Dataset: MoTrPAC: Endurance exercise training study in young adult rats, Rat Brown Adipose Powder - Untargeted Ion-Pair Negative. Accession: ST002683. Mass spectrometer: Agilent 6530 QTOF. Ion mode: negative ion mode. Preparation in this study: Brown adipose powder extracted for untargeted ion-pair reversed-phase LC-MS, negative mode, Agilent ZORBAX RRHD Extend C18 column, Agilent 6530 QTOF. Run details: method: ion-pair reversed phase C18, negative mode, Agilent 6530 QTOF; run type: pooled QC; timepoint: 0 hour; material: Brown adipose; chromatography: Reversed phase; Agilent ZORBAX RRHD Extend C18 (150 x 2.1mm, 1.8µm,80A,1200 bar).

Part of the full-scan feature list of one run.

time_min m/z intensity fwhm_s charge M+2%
1.03 904.954 5.8e3 8 - -
1.03 822.953 5.8e3 5 - -
1.03 478.973 4.8e3 7 - -
1.03 658.954 3.2e3 6 - -
1.03 902.906 2.8e3 8 - -
1.03 920.933 2.5e3 5 - -
1.03 782.931 2.1e3 10 - -
1.05 642.987 7.1e3 9 - -
1.05 740.965 4.1e3 8 - -
1.05 864.938 2.9e3 8 - -
1.07 984.988 6.3e3 7 1 -
1.07 322.991 6.0e3 8 - -
1.07 1075.476 5.9e3 7 - -
1.07 1116.478 5.4e3 7 - -
1.07 967.952 5.3e3 6 - -
1.07 1173.456 5.1e3 8 - -
1.07 1016.943 3.8e3 9 - -
1.07 936.007 2.9e3 7 - -
1.08 698.918 7.5e3 6 - -
1.08 943.983 7.3e3 7 - -
1.08 653.077 6.9e3 7 - -
1.08 960.893 6.8e3 7 - -
1.08 817.080 6.7e3 7 - -
1.08 667.972 6.6e3 10 - -
1.08 1124.467 6.5e3 8 - -
1.08 833.053 6.3e3 7 - -
1.08 227.096 6.1e3 7 - -
1.08 1083.465 5.6e3 7 2 -
1.08 1132.453 5.5e3 7 2 -
1.08 1148.919 5.4e3 7 - -
1.08 951.977 5.3e3 7 - -
1.08 1009.461 5.0e3 6 - -
1.08 915.055 5.0e3 7 - -
1.08 1050.456 4.7e3 6 2 -
1.08 1058.443 4.1e3 6 - -
1.08 637.105 4.0e3 7 - -
1.08 849.027 3.6e3 7 - -
1.08 1161.063 3.0e3 5 - -
1.08 981.080 3.0e3 8 - -
1.10 1098.956 7.5e3 5 - -
1.10 1057.955 6.9e3 6 - -
1.10 1138.882 6.7e3 6 - -
1.10 1147.947 5.7e3 7 1 -
1.10 1066.937 5.4e3 8 - -
1.10 1034.491 5.3e3 6 - -
1.10 616.925 4.8e3 7 - -
1.10 1026.500 4.7e3 6 - -
1.10 1076.493 3.1e3 6 - -
1.10 1079.067 3.1e3 6 - -
1.10 1043.478 3.0e3 6 - -
1.12 735.088 7.5e3 6 - -
1.12 489.082 6.3e3 8 - -
1.12 1165.481 5.8e3 6 2 -
1.12 227.100 5.3e3 9 - -
1.12 719.114 4.6e3 6 - -
1.12 946.940 3.2e3 11 - -
1.13 1149.002 7.6e3 6 - -
1.13 913.977 7.2e3 8 1 -
1.13 816.010 6.4e3 7 - -
1.13 881.030 6.1e3 8 - -
1.13 1100.007 5.2e3 6 - -
1.13 1190.495 5.2e3 8 - -
1.13 1108.501 4.2e3 6 - -
1.13 487.997 3.7e3 7 - -
1.13 902.986 3.5e3 11 - -
1.13 1059.510 3.5e3 7 - -
1.15 857.004 7.5e3 5 - -
1.15 804.942 7.5e3 9 - -
1.15 939.005 7.4e3 5 - -
1.15 963.020 7.2e3 4 - -
1.15 1045.016 5.8e3 5 - -
1.15 1150.974 5.6e3 10 - -
1.15 904.970 4.8e3 8 - -
1.15 1159.979 4.7e3 9 - -
1.15 1194.966 4.7e3 7 - -
1.15 986.974 4.4e3 11 - -
1.15 1051.955 4.2e3 9 - -
1.15 497.056 4.2e3 12 - -
1.15 1176.973 4.2e3 7 - -
1.15 902.921 3.7e3 8 - -
1.15 1013.978 2.9e3 10 - -
1.17 822.968 5.4e3 9 - -
1.17 759.044 4.8e3 8 - -
1.17 972.985 4.2e3 11 - -
1.17 169.048 3.3e3 6 - -
1.18 316.981 3.8e3 3 - -
1.22 239.078 7.2e3 5 - -
1.22 254.088 5.4e3 3 - -
1.22 284.098 4.5e3 5 - -
1.22 220.119 4.5e3 4 - -
1.22 74.025 2.8e3 4 - -
1.23 292.059 4.1e3 3 - -
1.23 573.220 3.8e3 4 - -
1.23 150.079 3.7e3 8 - -
1.23 127.052 2.6e3 8 - -
1.23 549.162 2.2e3 3 - -
1.25 653.122 5.6e3 4 - -
1.25 528.106 5.4e3 4 - -
1.25 471.152 5.1e3 4 - -
1.25 778.136 3.9e3 4 - -
1.25 903.151 2.8e3 4 - -
1.25 660.157 2.7e3 4 - -
1.25 345.145 2.5e3 6 - -
1.25 459.141 1.9e3 4 - -
1.27 714.108 7.5e3 4 - -
1.27 964.137 6.0e3 3 - -
1.27 521.033 5.6e3 5 - -
1.27 771.064 4.9e3 4 - -
1.27 971.210 4.7e3 4 - -
1.27 846.194 4.6e3 4 - -
1.27 1123.263 4.0e3 3 - -
1.27 873.231 3.7e3 4 1 -
1.27 339.064 3.6e3 6 - -
1.27 1096.226 3.3e3 4 - -
1.27 646.049 2.9e3 5 - -
1.27 1134.199 2.7e3 6 - -
1.27 365.116 2.3e3 6 - -
1.27 503.048 2.3e3 3 - -
1.27 537.002 2.3e3 5 - -
1.27 1000.240 1.9e3 4 - -
1.28 374.038 7.0e3 4 - -
1.28 748.217 3.0e3 4 - -
1.28 432.130 2.5e3 5 - -
1.28 411.985 2.4e3 5 - -
1.28 841.121 2.3e3 4 - -
1.28 364.095 2.2e3 8 - -
1.28 992.177 1.9e3 4 - -
1.28 71.015 1.8e3 8 - -
1.28 1125.260 1.8e3 4 - -
1.30 466.125 4.7e3 9 1 -
1.30 411.076 3.6e3 4 - -
1.30 119.036 3.2e3 10 - -
1.30 622.185 2.7e3 5 - -
1.30 108.013 2.7e3 7 - -
1.30 595.147 2.6e3 3 - -
1.30 720.163 2.2e3 4 - -
1.30 652.103 1.8e3 4 - -
1.32 298.115 7.2e3 5 - -
1.32 286.062 6.7e3 5 - -
1.32 547.170 6.6e3 4 - -
1.32 427.128 6.1e3 3 - -
1.32 89.026 6.1e3 8 - -
1.32 174.090 5.1e3 5 - -
1.32 380.092 4.6e3 4 - -
1.32 768.263 2.9e3 4 - -
1.32 131.083 2.7e3 5 - -
1.32 288.075 2.3e3 6 - -
1.32 527.088 2.2e3 4 - -
1.32 122.066 1.8e3 7 - -
1.33 277.060 4.5e3 5 - -
1.33 1045.010 2.7e3 5 - -
1.33 628.177 2.6e3 5 - -
1.33 161.047 2.5e3 8 - -
1.33 397.116 2.3e3 4 - -
1.33 634.233 2.0e3 4 - -
1.35 294.120 4.8e3 5 - -
1.35 408.133 3.3e3 4 - -
1.35 157.037 3.2e3 4 - -
1.35 283.114 3.1e3 4 - -
1.35 327.128 2.3e3 5 - -
1.35 472.179 2.0e3 6 1 -
1.35 345.100 2.0e3 6 - -
1.37 114.057 7.0e3 6 - -
1.38 341.110 6.3e3 4 1 -
1.38 139.985 3.0e3 6 - -
1.38 401.131 2.1e3 4 - -
1.40 103.041 2.1e3 9 - -
1.42 214.182 4.7e3 6 - -
1.42 168.044 3.2e3 15 - -
1.42 482.128 2.8e3 5 - -
1.42 790.098 2.6e3 6 - -
1.42 788.182 1.8e3 4 - -
1.42 812.082 1.7e3 15 - -
1.43 605.117 4.0e3 6 - -
1.43 627.098 3.9e3 5 - -
1.43 412.118 3.4e3 5 - -
1.43 173.010 3.3e3 10 - -
1.43 299.140 3.1e3 6 - -
1.43 431.094 2.8e3 7 - -
1.43 359.158 2.8e3 5 - -
1.43 768.116 2.7e3 7 - -
1.43 649.079 2.6e3 5 - -
1.43 349.092 2.6e3 7 - -
1.43 611.144 2.4e3 12 - -
1.43 494.121 2.0e3 8 - -
1.45 198.075 5.9e3 10 - -
1.45 464.097 5.6e3 7 - -
1.45 255.133 5.1e3 7 - -
1.45 296.135 4.4e3 10 - -
1.45 418.137 3.6e3 8 - -
1.45 260.150 2.9e3 8 - -
1.45 313.010 2.5e3 6 - -
1.45 395.014 2.3e3 9 - -
1.45 284.090 2.3e3 11 - -
1.45 99.010 2.3e3 10 - -
1.45 112.988 2.2e3 9 - -
1.45 320.075 2.0e3 16 - -
1.45 417.133 2.0e3 6 - -
1.45 470.179 1.9e3 6 - -
1.45 388.176 1.8e3 4 - -
1.45 452.070 1.7e3 7 - -
1.46 274.060 7.3e3 11 1 -
1.46 413.122 4.2e3 8 - -
1.46 292.033 4.1e3 10 - -
1.46 355.061 3.9e3 10 - -
1.46 456.040 3.0e3 12 - -
1.46 203.092 2.9e3 5 - -
1.46 513.097 2.4e3 8 1 38
1.46 61.989 2.4e3 22 - -
1.46 436.060 2.3e3 10 - -
1.46 500.139 2.0e3 8 - -
1.46 495.126 2.0e3 8 - -
1.46 367.099 1.9e3 8 - -
1.46 597.102 1.9e3 8 - -
1.46 436.111 1.7e3 9 - -
1.48 356.065 5.7e3 9 - -
1.48 374.037 4.2e3 10 1 49
1.48 361.077 4.0e3 8 - -
1.48 438.068 3.5e3 10 - -
1.48 450.024 2.4e3 11 - -
1.48 458.041 2.3e3 11 - -
1.48 432.050 2.1e3 10 - -
1.48 538.042 1.9e3 11 - -
1.48 336.135 1.9e3 9 - -
1.50 459.044 3.4e3 12 - -
1.50 559.017 1.7e3 12 - -
1.51 437.064 2.9e3 9 - -
1.51 232.012 2.7e3 10 - -
1.51 477.018 2.0e3 14 - -
1.53 540.040 2.6e3 9 1 -
1.55 314.028 2.3e3 14 - -
1.58 222.015 4.5e3 21 - -
1.58 486.078 2.9e3 11 - -
1.58 605.114 2.5e3 12 - -
1.60 501.962 2.1e3 41 - -
1.60 629.017 1.9e3 17 - -
1.60 243.997 1.8e3 19 - -
1.60 947.082 1.7e3 5 - -
1.61 281.031 5.6e3 8 - -
1.61 460.000 3.6e3 9 - -
1.61 477.972 3.2e3 15 - -
1.61 239.938 2.6e3 8 - -
1.61 542.000 2.5e3 11 - -
1.61 336.952 1.9e3 11 - -
1.61 927.021 1.7e3 8 - -
1.63 400.980 4.7e3 40 - -
1.63 466.014 4.4e3 13 1 -
1.63 385.015 3.6e3 19 - -
1.63 337.956 3.5e3 15 - -
1.63 623.002 3.5e3 10 - -
1.63 607.033 2.6e3 8 - -
1.63 585.050 2.4e3 8 - -
1.63 318.982 2.1e3 16 - -
1.63 748.052 2.0e3 8 - -
1.63 481.984 2.0e3 12 - -
1.63 499.954 1.9e3 9 - -
1.63 601.017 1.9e3 12 - -
1.63 764.019 1.9e3 12 - -
1.63 494.940 1.8e3 15 - -
1.63 585.965 1.7e3 13 - -
1.65 379.000 3.4e3 12 - -
1.65 255.953 2.9e3 16 - -
1.65 461.002 2.8e3 10 1 -
1.65 487.997 2.5e3 8 - -
1.65 785.999 2.4e3 9 - -
1.65 949.001 1.7e3 8 - -
1.65 504.967 1.7e3 9 - -
1.66 563.986 2.0e3 11 - -
1.66 662.955 1.8e3 13 - -
1.66 503.960 1.8e3 12 - -
1.66 580.951 1.7e3 10 - -
1.68 395.971 2.8e3 12 - -
1.68 419.959 2.7e3 14 - -
1.70 401.986 5.5e3 22 - -
1.70 298.002 3.2e3 21 - -
1.70 577.947 2.6e3 9 - -
1.70 413.942 1.7e3 18 - -
1.71 495.945 2.5e3 12 - -
1.71 351.012 1.8e3 7 - -
1.73 326.001 3.4e3 27 - -
1.73 245.033 2.5e3 21 - -
1.75 311.046 4.1e3 8 - -
1.75 483.988 3.7e3 34 - -
1.75 269.010 2.3e3 8 - -
1.75 193.023 2.2e3 9 - -
1.75 308.965 2.0e3 11 - -
1.75 572.012 1.9e3 10 - -
1.75 583.965 1.9e3 13 - -
1.76 1155.976 6.2e3 6 - -
1.76 1079.942 5.7e3 6 - -
1.76 393.049 3.0e3 9 - -
1.76 282.053 2.2e3 5 - -
1.78 491.018 2.9e3 10 1 -
1.78 408.003 2.8e3 13 - -
1.78 409.010 1.9e3 10 - -
1.80 319.077 6.5e3 7 - -
1.80 395.063 5.1e3 7 - -
1.80 324.006 4.8e3 9 - -
1.80 394.053 3.8e3 9 - -
1.80 469.030 3.0e3 26 - -
1.80 408.006 2.7e3 14 - -
1.80 628.028 2.3e3 10 - -
1.80 401.079 2.2e3 6 - -
1.80 497.036 2.1e3 7 - -
1.80 430.024 2.1e3 10 - -
1.80 413.035 2.0e3 6 - -
1.80 573.023 2.0e3 9 - -
1.80 482.080 1.9e3 6 - -
1.80 641.071 1.9e3 6 - -
1.80 558.061 1.9e3 10 - -
1.80 415.034 1.7e3 8 - -
1.80 499.973 1.7e3 6 - -
1.81 406.009 5.1e3 9 - -
1.81 477.065 4.3e3 8 - -
1.81 375.134 4.0e3 7 - -
1.81 312.049 3.8e3 8 - -
1.81 559.068 3.3e3 9 - -
1.81 495.038 2.5e3 7 - -
1.81 653.023 2.2e3 8 - -
1.81 116.972 2.2e3 22 - -
1.81 605.980 2.0e3 11 - -
1.81 745.983 2.0e3 4 1 -
1.81 566.092 1.9e3 4 - -
1.81 368.153 1.8e3 41 - -
1.81 286.104 1.8e3 13 - -
1.81 659.044 1.8e3 4 - -
1.81 735.030 1.8e3 5 - -
1.81 655.019 1.8e3 7 - -
1.81 727.999 1.7e3 13 - -
1.83 488.011 5.6e3 8 1 53
1.83 552.042 4.7e3 10 1 -
1.83 546.025 4.4e3 8 - -
1.83 563.996 4.2e3 11 - -
1.83 565.991 3.5e3 21 1 -
1.83 570.014 3.4e3 11 1 54
1.83 634.044 3.0e3 8 1 -
1.83 476.058 2.9e3 9 - -
1.83 233.021 2.4e3 7 - -
1.83 206.008 2.3e3 10 - -
1.83 577.040 2.2e3 6 - -
1.83 328.107 2.2e3 8 - -
1.83 652.016 2.1e3 8 - -
1.83 287.962 1.7e3 7 - -
1.85 464.018 4.3e3 24 1 -
1.85 646.000 4.2e3 10 1 47
1.85 481.992 3.9e3 13 - -
1.85 599.965 2.6e3 15 - -
1.85 523.977 2.6e3 11 - -
1.85 512.026 2.3e3 9 - -
1.85 588.007 2.3e3 11 - -
1.85 627.010 2.0e3 9 - -
1.85 681.969 1.9e3 8 - -
1.85 399.985 1.9e3 27 - -
1.86 263.985 3.0e3 9 - -
1.88 574.945 4.6e3 13 1 -
1.88 376.922 2.1e3 22 - -
1.88 519.958 1.8e3 13 - -
1.88 736.936 1.7e3 12 - -
1.90 516.954 5.6e3 22 1 -
1.90 143.991 3.7e3 24 - -
1.90 394.961 3.5e3 23 - -
1.90 223.020 2.4e3 31 - -
1.90 368.922 2.3e3 7 - -
1.90 698.925 2.1e3 12 1 -
1.90 270.942 1.7e3 19 - -
1.91 534.921 3.2e3 16 - -
1.91 340.995 2.8e3 27 - -
1.91 396.876 2.4e3 17 - -
1.91 412.934 2.1e3 23 - -
1.91 512.928 2.1e3 5 - -
1.91 478.879 1.7e3 15 - -
1.93 576.941 4.3e3 23 - -
1.93 505.000 4.0e3 18 - -
1.93 559.973 2.7e3 21 - -
1.93 440.967 2.5e3 18 - -
1.93 641.975 1.8e3 19 - -
1.95 450.922 2.9e3 26 - -
1.95 644.986 2.4e3 38 - -
1.95 639.976 2.2e3 25 - -
1.96 714.959 3.8e3 20 1 56
1.96 658.944 3.7e3 18 1 44
1.96 552.887 3.2e3 16 - -
1.96 146.966 2.8e3 18 - -
1.96 494.938 2.8e3 25 - -
1.96 560.981 2.2e3 13 - -
1.96 554.878 2.0e3 13 - -
1.96 628.875 1.9e3 12 - -
1.98 482.983 5.3e3 24 - -
1.98 422.998 4.3e3 20 - -
1.98 598.957 3.7e3 18 - -
1.98 550.890 3.0e3 16 - -
1.98 518.950 3.0e3 20 - -
1.98 232.869 2.8e3 16 - -
1.98 634.891 2.3e3 11 - -
1.98 680.961 2.2e3 14 - -
1.98 596.949 2.1e3 11 - -
1.98 540.001 2.0e3 24 - -
1.98 457.999 1.9e3 14 - -
1.98 652.927 1.9e3 13 - -
1.98 772.915 1.7e3 5 - -
